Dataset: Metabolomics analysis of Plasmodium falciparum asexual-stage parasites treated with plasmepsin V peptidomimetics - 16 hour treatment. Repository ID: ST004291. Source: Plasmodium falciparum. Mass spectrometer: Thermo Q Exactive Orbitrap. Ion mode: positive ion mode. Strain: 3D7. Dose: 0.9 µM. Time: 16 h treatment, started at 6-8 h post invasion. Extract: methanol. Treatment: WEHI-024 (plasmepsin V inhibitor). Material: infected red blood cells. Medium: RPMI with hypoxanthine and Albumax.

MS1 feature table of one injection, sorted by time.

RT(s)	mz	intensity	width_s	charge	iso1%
678	424.864	9.8e4	60	-	-
678	358.892	7.3e4	61	-	-
678	357.282	6.9e4	16	-	-
678	249.061	6.4e4	17	-	-
678	195.065	5.4e4	4	-	-
678	231.185	4.7e4	5	-	-
678	212.174	4.6e4	10	-	-
679	227.079	2.9e5	17	1	14
679	464.882	1.9e5	42	-	-
679	486.868	1.5e5	65	-	-
679	610.864	1.5e5	66	-	-
679	251.069	1.1e5	13	-	-
679	256.079	9.1e4	16	-	-
679	506.873	8.1e4	6	-	-
679	133.072	7.5e4	11	-	-
679	151.096	6.0e4	19	-	-
679	144.081	5.6e4	4	-	-
679	243.053	5.6e4	6	-	-
679	286.115	4.3e4	9	-	-
679	294.206	4.2e4	18	-	-
679	906.775	3.9e4	11	-	-
680	358.918	1.2e5	65	-	-
680	663.847	8.6e4	25	-	-
681	155.054	7.5e4	9	-	-
681	614.808	4.7e4	5	-	-
683	230.247	1.9e5	55	-	-
683	400.244	8.7e4	76	-	-
683	957.786	5.3e4	7	-	-
683	329.005	5.2e4	10	-	-
683	412.796	4.9e4	9	-	-
683	937.774	3.9e4	16	-	-
683	277.730	3.8e4	5	-	-
683	212.017	3.5e4	27	-	-
684	380.874	2.0e5	75	-	-
684	100.112	9.8e4	69	-	-
684	340.191	5.8e4	18	-	-
684	787.667	4.2e4	13	-	-
684	340.338	4.0e4	11	-	-
684	435.855	3.8e4	12	-	-
684	409.154	3.7e4	9	-	-
